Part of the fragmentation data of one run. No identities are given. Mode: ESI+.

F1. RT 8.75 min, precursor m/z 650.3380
642.7888 100
431.7248 93
337.1814 72
280.1391 59
346.1971 57
428.3372 49
486.6696 47
177.1641 46
360.7341 46
535.2726 45
469.3119 43
503.2169 43
625.2646 43
474.6763 42
528.3408 42
265.1045 39
505.1553 39
482.2385 38
338.2365 37
587.7374 37
269.1277 36
287.1948 36

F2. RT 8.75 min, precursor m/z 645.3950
293.1482 100
325.1768 74
503.4580 66
523.2582 58
624.9986 55
359.1859 49
601.4262 46
628.3215 46
570.4173 45
545.1685 41
105.0745 39
516.0386 38
191.1124 36
238.0825 36
459.2065 36
359.1551 35
199.1363 34
281.1412 34
229.0252 32
244.0343 32
412.8982 32
503.2416 32

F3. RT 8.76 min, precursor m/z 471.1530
269.1729 100
431.2016 92
93.0615 85
218.1206 85
411.2257 81
189.0514 75
333.1717 75
453.3021 70
227.0587 68
266.2143 68
289.1603 64
282.2772 58
346.2689 57
149.0264 55
185.0908 55
137.1264 51
354.1050 51
371.2217 51
337.1468 49
376.1656 49
94.0255 47
339.0936 47

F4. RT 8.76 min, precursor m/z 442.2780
317.2217 100
236.1278 57
318.2234 14
401.1744 11
317.2434 9
137.0256 9
354.2004 7
326.1457 7
347.1962 7
401.1185 6
230.1386 6
322.1666 6
425.1729 6
243.1617 6
285.1326 5
412.1740 5
153.0764 5
184.0515 5
382.2983 4
83.0887 4
263.1675 4
166.1316 4

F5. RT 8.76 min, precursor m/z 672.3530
343.1317 100
197.0502 69
343.1462 67
353.1288 67
377.8528 63
653.4310 63
369.1984 53
359.1665 52
575.2866 52
631.7644 50
291.2135 47
633.3165 47
627.4505 42
492.2640 38
610.1130 38
103.0694 37
493.3181 36
493.8094 35
383.1914 34
655.3818 34
633.1900 32
327.1756 31

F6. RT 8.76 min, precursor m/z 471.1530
349.1166 100
177.0577 98
430.2588 51
171.0857 41
382.3103 36
280.2130 27
442.2536 27
114.0648 23
227.0812 23
149.0355 22
365.2144 22
381.1620 21
381.2898 21
287.1325 20
293.1573 20
273.1610 19
291.1134 19
425.2664 19
327.1515 19
263.1940 18
285.1157 18
348.1162 18

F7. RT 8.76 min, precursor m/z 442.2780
317.2156 100
317.2331 63
236.1304 53
321.1409 53
236.1197 47
318.2225 45
401.2228 33
317.2418 27
260.2102 23
229.1548 15
237.1285 15
401.1818 15
424.2015 15
343.1210 15
362.1640 13
360.2736 13
397.3153 13
439.6953 13
424.2516 12
301.1516 11
425.2456 11
389.2891 11

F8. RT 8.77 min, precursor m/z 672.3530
343.1407 100
359.1722 78
359.1157 42
353.1310 34
345.1307 22
353.1684 20
627.1476 20
638.1885 20
545.1517 18
616.2753 17
341.2436 17
631.3549 16
172.1036 15
405.2314 15
292.1744 15
419.1776 15
642.2123 15
373.1841 14
545.1713 14
610.3577 14
632.2798 14
615.7424 14

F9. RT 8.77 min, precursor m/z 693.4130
693.4182 100
653.3480 27
475.2724 18
441.4059 16
501.2133 12
571.7305 12
451.7463 12
489.0862 12
674.0106 11
443.2307 11
619.3724 11
491.2543 10
652.3973 10
145.1044 10
667.8792 9
366.1769 9
487.3246 9
596.3893 9
164.1610 9
295.2277 9
297.0937 9
455.6720 9

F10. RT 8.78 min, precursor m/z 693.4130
527.8514 100
672.0115 43
660.8954 35
495.2425 28
630.4617 20
653.4014 20
395.1613 19
175.1267 18
613.3467 17
346.1693 14
653.3008 13
379.1640 13
151.0915 12
354.2020 12
381.1649 12
573.1568 12
329.1503 12
416.0911 12
295.0598 11
355.1449 11
499.2670 11
621.2709 11

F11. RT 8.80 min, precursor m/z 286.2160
105.0772 100
177.1287 93
286.2120 82
143.0889 58
213.1670 58
151.0809 40
245.0902 40
133.9655 39
107.0851 37
187.0754 34
267.8874 33
198.0890 31
186.8817 30
231.0483 30
171.1203 29
276.0553 29
202.1559 27
259.2112 27
105.0640 26
231.1092 26
201.1572 24
215.0853 24

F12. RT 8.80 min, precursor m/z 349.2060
199.1691 100
224.1428 57
291.1651 54
303.1891 54
303.2430 53
229.1292 51
232.9756 43
205.1573 38
251.1149 37
280.2048 37
67.0521 36
191.0960 36
199.1825 36
133.0636 34
349.2103 33
165.0605 33
189.1299 33
278.2520 33
311.2111 33
127.0691 32
322.1766 32
332.2637 32

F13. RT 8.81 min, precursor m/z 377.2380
377.2335 100
347.1741 73
133.1067 55
190.0660 42
277.1957 39
336.2571 36
138.0415 34
190.1163 32
307.2870 30
191.1503 29
133.0994 26
251.9221 25
217.1990 24
319.1655 23
205.1302 22
259.8265 22
261.1475 22
269.3094 22
277.2085 22
198.0110 21
295.1458 21
217.1655 20

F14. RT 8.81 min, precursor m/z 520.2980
406.2414 100
447.1546 100
479.3016 98
290.1933 63
357.2240 63
207.1780 54
147.1062 50
444.3403 50
283.0202 48
408.0016 48
502.3610 48
99.1115 44
339.9150 44
130.1546 42
267.0594 42
480.2173 42
338.3073 40
353.2586 40
474.2914 40
184.0730 38
512.2664 38
176.0376 37

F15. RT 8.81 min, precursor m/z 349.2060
175.1532 100
199.1779 78
198.1182 71
141.0539 71
199.1655 66
212.7993 61
308.2530 61
159.1140 59
289.1816 55
278.1698 49
191.1436 48
119.0651 46
223.1687 46
100.1124 45
241.1493 39
315.2803 39
234.1045 38
241.0687 38
255.1911 38
254.1961 36
181.0487 35
148.0767 33

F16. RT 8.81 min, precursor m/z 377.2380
377.2340 100
277.2148 58
320.1866 56
262.1570 53
277.1976 49
135.0521 47
174.0672 47
269.3099 41
279.1824 39
336.2081 37
212.0909 32
268.1568 29
138.0879 28
221.1616 28
296.2475 28
109.1103 27
333.1849 27
186.1371 26
203.1372 26
208.1701 26
254.0400 26
259.2173 26

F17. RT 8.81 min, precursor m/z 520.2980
458.3471 100
123.1192 99
338.3100 65
171.1059 64
479.1486 63
115.0701 55
171.1127 42
233.1261 41
274.1884 41
149.1168 35
382.1163 35
463.2433 35
482.3124 35
225.1147 33
363.1987 32
476.9618 32
480.2562 32
503.3771 32
269.2228 31
502.6019 29
322.1649 28
99.0530 27

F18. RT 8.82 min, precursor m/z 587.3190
461.7567 100
229.1598 77
96.0522 72
578.3152 68
345.2374 65
497.1606 60
353.2496 58
570.2355 56
541.2966 54
579.4679 51
426.0768 49
506.3060 49
528.3248 49
100.1143 47
510.9744 47
543.2589 47
87.0513 46
309.2923 46
350.1870 46
89.0577 44
97.0636 44
541.1371 44

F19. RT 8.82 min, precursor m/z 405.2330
317.2464 100
343.2667 86
289.2269 76
387.2513 57
405.2329 50
317.2344 33
255.2229 33
249.0736 32
224.0697 30
323.2057 30
304.2130 29
362.2569 29
219.1729 28
163.1535 26
161.1281 24
307.1357 23
319.2022 21
185.0351 21
362.2761 21
151.0413 19
174.0978 18
235.0913 18

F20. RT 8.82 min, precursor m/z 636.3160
349.1752 100
574.4205 84
577.8268 84
333.2378 75
117.0550 67
551.2067 60
591.2266 60
624.9868 55
210.1051 53
222.1182 53
538.3398 53
571.2232 53
579.3401 51
497.3216 49
501.3648 49
430.2629 47
437.1250 44
524.0619 44
550.1670 44
537.2338 42
499.7516 40
510.3136 40

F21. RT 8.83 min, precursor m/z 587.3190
93.0749 100
570.3163 96
138.0952 76
459.2361 68
99.0840 62
331.0065 54
405.2336 52
171.0983 48
269.2318 48
362.1331 48
503.2416 46
211.0935 44
249.1632 42
266.0585 42
553.3325 42
149.1329 40
410.9420 40
448.3134 40
483.9579 40
426.1549 38
439.2673 38
483.2356 38

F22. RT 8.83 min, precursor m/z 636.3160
389.1713 100
636.3121 46
207.0615 43
109.0665 36
513.1768 29
490.2646 26
543.2521 25
80.0513 24
348.2027 24
563.1594 24
600.8853 24
618.4045 24
592.2305 23
308.1705 23
598.2434 23
133.0855 22
492.1667 22
413.1273 21
554.3300 21
116.1059 20
223.2005 20
473.3643 20

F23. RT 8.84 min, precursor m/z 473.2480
319.1410 100
415.2733 45
393.0360 29
415.2498 24
454.9874 21
169.1074 15
405.2616 15
415.2966 15
289.2291 11
347.1740 11
185.0796 10
189.0876 10
330.0752 10
431.2512 10
149.0238 9
196.0753 9
351.1172 9
365.9784 9
392.1200 9
280.1376 9
303.1627 9
318.1895 8

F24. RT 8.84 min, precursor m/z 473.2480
319.1436 100
415.2837 45
391.1971 31
415.2596 22
167.1313 21
177.1675 20
179.1085 18
317.1753 16
193.0577 14
456.3237 14
319.1245 14
280.2518 13
335.1662 13
385.9344 13
411.2556 13
455.2649 13
466.1693 13
207.0798 13
416.2838 13
429.2255 12
269.0114 12
224.0955 11

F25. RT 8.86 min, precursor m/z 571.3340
531.2773 100
490.2017 45
443.2102 40
509.3146 39
489.1124 38
130.0475 36
554.2723 34
496.3017 33
341.2086 32
347.2653 32
417.2893 32
247.1358 30
345.1530 30
539.2913 29
264.1730 28
416.1808 28
500.0775 28
446.4837 26
531.2376 26
174.0242 25
184.0745 25
335.1210 25

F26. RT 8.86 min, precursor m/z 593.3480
593.3549 100
301.1262 10
184.1296 10
548.2980 9
243.1215 8
184.8387 8
434.6733 8
493.2584 8
323.1068 8
515.2010 8
339.1320 7
513.0738 7
113.1484 7
115.0721 7
189.0816 7
511.0561 7
529.4212 7
495.1038 6
553.2295 6
576.3237 6
310.2899 6
312.1305 6

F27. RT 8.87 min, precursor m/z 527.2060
371.6891 100
256.0080 83
375.2207 76
510.1928 67
374.1978 56
417.2991 56
450.2434 54
331.2128 52
359.1834 52
400.2130 52
201.0228 50
279.0634 50
365.3856 50
422.3116 50
424.2268 50
301.1823 48
403.8250 46
482.3593 46
487.3042 46
127.0771 43
301.0745 43
382.2074 43

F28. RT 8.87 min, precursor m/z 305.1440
143.0842 100
199.1135 84
287.2666 44
181.0978 39
181.1081 28
157.0969 28
277.1171 27
152.0088 25
142.0828 21
288.1097 19
127.0092 19
155.0817 18
211.0858 18
215.1515 17
166.0835 17
175.1178 17
163.0842 16
105.0718 13
129.0701 13
135.1236 13
287.1243 13
95.0842 13

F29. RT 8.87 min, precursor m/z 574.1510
482.1846 100
342.1788 98
203.0278 71
493.2545 68
556.1605 66
313.1857 61
502.9016 61
532.0626 61
551.3244 59
269.1850 53
333.1446 51
339.2747 51
330.1329 47
556.2571 47
278.0970 46
344.1895 46
306.1003 42
338.2833 42
410.9362 42
494.2812 42
207.1564 41
211.1946 41

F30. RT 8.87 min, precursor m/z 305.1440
199.1116 100
143.0835 50
181.1053 45
155.0863 35
143.0906 33
144.0882 22
157.1021 21
143.0984 17
287.2589 15
129.0786 11
149.0431 10
219.0803 10
133.0756 9
263.1694 9
154.0758 9
260.1357 9
161.1040 9
190.0696 8
185.1345 7
246.1570 7
288.2667 7
109.1069 6

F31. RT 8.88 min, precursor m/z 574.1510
574.1505 100
534.2292 100
314.1094 91
327.1556 91
297.1566 77
350.1829 70
224.1572 67
530.3443 65
371.1501 63
187.1401 60
425.2448 58
179.1286 56
307.2071 56
194.9723 53
89.0594 51
306.1635 51
316.1758 51
493.1365 51
286.8228 49
351.2541 49
494.6725 49
150.0696 46

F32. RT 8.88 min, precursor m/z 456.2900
331.2389 100
250.1451 76
250.1353 21
332.2411 18
331.2232 17
231.1448 13
456.2892 10
251.1413 9
415.2369 6
401.1985 5
259.1398 4
313.2354 4
259.1281 4
353.1999 4
291.1563 4
415.3457 3
339.8921 3
425.1552 3
237.1201 3
379.1854 3
137.0579 3
375.2894 3

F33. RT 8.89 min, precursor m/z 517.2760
176.0695 100
460.2280 92
429.2668 64
225.1276 62
286.9715 62
280.2026 57
410.2162 57
221.1358 53
305.1747 53
201.0923 49
236.0970 49
367.2196 49
207.0570 47
456.3872 47
507.5663 47
443.2665 45
449.1942 45
459.2515 45
466.6803 45
424.9101 43
313.1812 42
343.1961 42

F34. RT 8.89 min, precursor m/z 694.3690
564.2835 100
666.0194 96
599.7255 67
604.5660 67
466.6780 51
686.5149 46
134.9583 44
422.2791 43
649.0061 42
545.3395 39
416.2161 37
655.2360 36
517.3417 35
553.2448 35
331.0399 33
431.2745 33
605.6776 33
611.1389 33
676.4067 33
677.3674 33
108.0561 32
649.4312 32

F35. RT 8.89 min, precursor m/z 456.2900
331.2366 100
250.1445 74
250.1363 37
332.2381 9
313.2278 7
251.1387 6
397.2638 5
331.1690 4
206.1279 4
231.1394 4
291.1629 4
316.1372 4
294.1893 3
416.2841 3
251.1504 3
231.1494 3
287.1645 3
293.2175 3
319.1591 2
398.2374 2
357.1452 2
134.0860 2

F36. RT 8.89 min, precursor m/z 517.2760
258.1208 100
342.0623 84
475.2314 84
503.3294 78
435.1425 74
303.0815 71
203.0697 69
189.1716 59
377.1943 55
436.2283 53
189.0468 52
343.2584 52
482.1068 48
245.0635 47
306.0493 45
367.1213 45
275.1653 41
418.1757 41
457.3462 41
477.1764 41
477.2489 41
462.1960 40

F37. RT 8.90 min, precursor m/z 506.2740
351.1768 100
319.1580 62
291.1615 46
383.2054 33
259.1306 20
292.1722 19
291.1491 19
351.1952 19
365.1961 16
323.1727 13
268.3035 12
366.2149 12
276.1778 11
337.1678 10
380.1995 9
231.1370 9
333.1774 9
489.2844 8
163.0765 8
269.3037 7
307.2856 7
305.1677 7

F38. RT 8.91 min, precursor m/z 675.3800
116.0798 100
555.1509 100
594.1956 100
615.3278 100
576.0643 91
136.0858 89
93.0726 80
367.1472 80
433.2957 80
556.3757 80
607.3557 80
617.3513 80
592.9794 77
430.0299 74
512.9230 74
305.9924 71
541.2094 71
629.3552 71
659.3041 71
527.2672 69
616.2743 69
327.1563 66

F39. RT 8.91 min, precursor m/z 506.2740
351.1882 100
319.1617 82
291.1596 66
351.1752 57
292.1647 26
337.2024 23
365.2068 21
241.0425 20
213.1479 18
323.1965 18
355.2220 16
291.1729 15
337.1708 15
424.1341 14
352.1837 14
323.1792 13
167.1093 13
231.1362 12
319.1457 12
305.1691 12
263.1636 11
365.1900 11

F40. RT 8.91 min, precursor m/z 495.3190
455.2435 100
412.7212 67
367.1765 64
203.1797 57
340.1830 57
455.1771 57
365.6777 52
412.9813 52
79.0517 48
281.2306 48
415.0990 47
353.1903 45
285.0533 43
315.1655 43
266.2182 41
392.3242 41
462.3188 41
299.2675 40
375.2084 40
102.0537 38
209.1014 38
298.1284 38

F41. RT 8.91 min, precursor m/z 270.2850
214.1233 100
213.1495 32
185.1178 22
215.1315 19
212.1513 15
184.1178 15
200.1095 13
172.1134 12
171.1036 9
198.1320 8
199.1315 7
199.1386 6
83.0872 5
195.1036 5
241.1802 5
197.0988 5
212.1398 5
196.0943 4
201.1116 4
200.0731 4
254.1619 4
116.9340 4

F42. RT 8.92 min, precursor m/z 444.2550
303.1689 100
172.0937 17
317.1862 14
304.1975 12
147.0854 12
382.0710 12
99.0288 11
358.1280 10
154.0942 10
190.1133 9
222.0211 9
260.2017 9
409.2373 8
108.0804 8
135.0719 7
346.2051 7
174.0567 7
327.1422 7
427.2542 7
236.2349 6
364.2592 6
408.3204 6

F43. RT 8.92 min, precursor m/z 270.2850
214.1243 100
199.1424 17
185.1237 14
171.1059 13
184.1126 12
212.1385 12
201.1206 10
200.1065 9
185.1156 9
186.1307 9
198.1251 8
212.1487 8
213.1500 7
137.1409 7
111.1191 6
215.1200 6
85.1059 5
168.0812 5
186.1011 5
213.1423 4
167.0797 4
196.1172 4

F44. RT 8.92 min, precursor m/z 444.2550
303.1680 100
303.1837 18
325.2699 13
251.0998 11
405.1539 10
206.0939 9
363.0399 9
154.0843 9
114.0962 8
304.1797 8
317.1831 8
346.1876 8
360.1130 8
404.1352 7
137.0332 7
252.1042 6
269.1279 6
281.1963 6
329.1295 6
317.1710 6
358.1779 6
362.1546 6

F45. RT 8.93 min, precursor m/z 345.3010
164.0446 100
145.1052 91
246.1585 89
273.1610 89
246.2086 87
247.1577 78
206.1091 76
290.1600 73
131.0164 67
133.9345 58
203.1639 58
245.1234 56
271.1135 56
109.0982 53
218.1661 53
107.0446 51
201.1398 49
327.2797 47
79.0591 44
129.0339 44
200.1428 44
204.1469 44

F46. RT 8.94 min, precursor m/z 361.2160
234.1490 100
262.1479 32
152.0763 29
137.0653 27
303.2018 27
321.0861 22
321.2376 21
263.1485 20
235.1542 17
137.0574 17
279.1652 15
109.1067 14
152.0671 13
180.0641 12
236.0906 12
175.1137 12
163.1057 11
109.0677 10
81.0718 9
179.0785 9
197.2006 9
278.8618 9

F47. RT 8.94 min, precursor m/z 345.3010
164.0858 100
114.0563 77
201.8789 65
159.0765 63
305.1918 61
271.1256 60
230.1990 56
263.1429 53
179.1089 52
163.0448 44
305.2468 42
313.1939 42
247.1469 40
233.1440 39
327.2988 39
191.1007 35
205.1414 35
223.1593 35
306.2054 35
126.1291 34
193.0895 34
264.1586 34

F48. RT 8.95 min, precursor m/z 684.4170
496.3265 100
252.1972 54
152.1084 26
666.4200 17
227.1329 11
478.3327 10
567.3287 9
497.3282 8
207.0433 8
397.2271 8
415.2220 7
577.2620 7
667.4428 7
566.3400 5
666.3784 5
227.1219 4
270.1223 4
385.2339 4
497.3547 4
514.3307 3
416.2439 3
647.3552 3

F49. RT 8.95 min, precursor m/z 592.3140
451.2371 100
419.2085 46
515.2912 22
391.2054 19
592.3181 13
452.2327 12
539.2885 12
378.0311 11
484.2602 11
359.1803 10
360.1930 10
387.1758 10
455.2582 10
359.1970 9
249.1117 9
387.1898 9
391.2270 9
483.2547 8
540.3063 8
543.2782 8
447.6694 7
235.1347 6

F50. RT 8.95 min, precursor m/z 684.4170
496.3270 100
252.1988 57
666.4288 52
152.1046 26
497.3319 25
227.1243 20
415.2344 16
415.2212 14
514.3581 14
227.1340 12
253.1982 12
566.3379 9
514.3332 8
227.1434 7
270.2111 7
396.2409 7
124.1116 6
567.3242 6
667.4156 5
310.1833 5
333.1711 5
645.2285 5

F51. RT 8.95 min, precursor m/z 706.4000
518.3329 100
671.2935 46
467.2159 43
614.8343 43
390.2791 40
565.5171 39
87.0543 38
307.2060 33
371.2933 33
369.2370 32
503.2200 31
628.5098 31
644.3698 31
698.3921 30
311.2545 29
315.1942 29
616.1016 29
292.1814 27
421.0670 27
437.2156 27
512.2581 27
526.2412 27

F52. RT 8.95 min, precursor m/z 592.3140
451.2370 100
419.2010 47
452.2375 41
515.2913 28
387.1870 26
483.2658 18
359.1933 15
391.2024 13
388.1893 12
452.2528 12
551.3684 12
313.1917 10
391.2159 10
369.2130 9
516.2828 9
451.0014 9
443.6606 8
508.0826 7
387.1992 7
423.2446 7
516.3297 7
395.2486 6

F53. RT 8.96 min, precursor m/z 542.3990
391.2148 100
419.2006 73
236.1612 67
235.1610 66
236.1711 48
387.1921 45
331.1957 44
524.4008 43
342.9898 42
524.2969 42
207.0652 39
363.2252 37
108.0822 36
419.2108 32
237.1702 32
524.4270 32
326.1111 31
342.1872 30
324.1684 29
395.2867 27
433.1567 26
327.1686 25

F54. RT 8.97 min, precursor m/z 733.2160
733.2232 100
229.0555 11
229.0429 9
509.1762 5
567.1946 4
504.8882 3
267.1640 3
230.0572 3
714.4315 3
256.2010 2
716.4792 2
367.1701 2
699.3683 2
470.1300 2
689.3446 2
505.1728 2
440.6920 2
374.6982 2
510.1457 2
537.4009 2
697.2642 2
207.0652 2

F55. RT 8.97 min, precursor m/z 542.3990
236.1648 100
199.1730 51
391.2163 24
441.8124 19
497.1209 19
375.2305 18
389.2239 18
387.1769 17
235.1608 16
419.2204 15
454.3677 14
441.2924 14
439.6601 13
438.2275 13
465.2604 13
527.0251 13
387.1913 12
213.0451 11
234.1434 11
493.2435 10
273.1450 10
343.0039 10

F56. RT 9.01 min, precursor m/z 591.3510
367.1519 100
325.1463 93
478.3941 93
419.2135 60
164.0935 56
133.0792 54
550.3428 53
358.1538 51
391.2192 47
291.0800 46
355.1888 44
325.1610 43
253.1070 42
483.2662 42
267.1804 40
405.1698 40
330.8436 36
409.2603 34
416.4002 34
547.2710 34
325.1772 33
427.1388 29

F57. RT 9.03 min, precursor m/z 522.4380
309.3296 100
390.1373 51
210.0846 43
436.2384 43
504.3027 37
260.1310 35
445.2690 35
153.0839 34
295.1635 33
505.3054 32
257.1219 31
352.1896 31
461.3316 31
493.3231 31
181.0559 29
504.3599 27
254.0408 26
423.1222 26
423.2076 26
483.2595 26
113.1028 25
323.1514 25

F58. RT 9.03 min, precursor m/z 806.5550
117.0926 100
789.2409 98
64.9823 70
117.0873 67
175.1300 58
801.4215 50
643.2144 44
173.1194 42
511.1570 42
555.1198 42
761.4299 42
303.2388 39
454.2725 39
463.3000 39
692.3891 39
700.2569 39
768.8578 37
204.1309 36
347.2206 36
789.3892 36
753.3259 34
189.1155 32

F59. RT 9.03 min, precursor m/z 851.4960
851.4930 100
816.4055 5
834.3335 5
602.3436 4
830.2779 3
820.4062 3
834.7798 3
733.4667 3
843.2624 3
810.2452 2
392.2099 2
584.8135 2
585.3035 2
725.1796 2
770.1941 2
537.1285 2
587.2415 2
731.6582 2
774.5185 2
524.0331 2
840.7739 2
711.2990 2

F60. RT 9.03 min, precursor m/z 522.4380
309.3261 100
505.3437 85
367.8194 81
479.2531 75
377.2222 56
309.3369 55
464.2970 53
372.9241 50
347.1894 49
340.2010 48
441.2326 45
250.1673 43
308.1888 43
244.9855 42
353.1413 42
195.0367 39
335.1248 37
345.2765 37
479.3385 37
482.8583 37
316.2208 36
409.3113 36

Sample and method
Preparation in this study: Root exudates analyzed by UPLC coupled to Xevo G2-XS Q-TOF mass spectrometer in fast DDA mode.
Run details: run type: pooled QC
Data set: CoverCrop RootExudates LCMS/MS DDA
MassIVE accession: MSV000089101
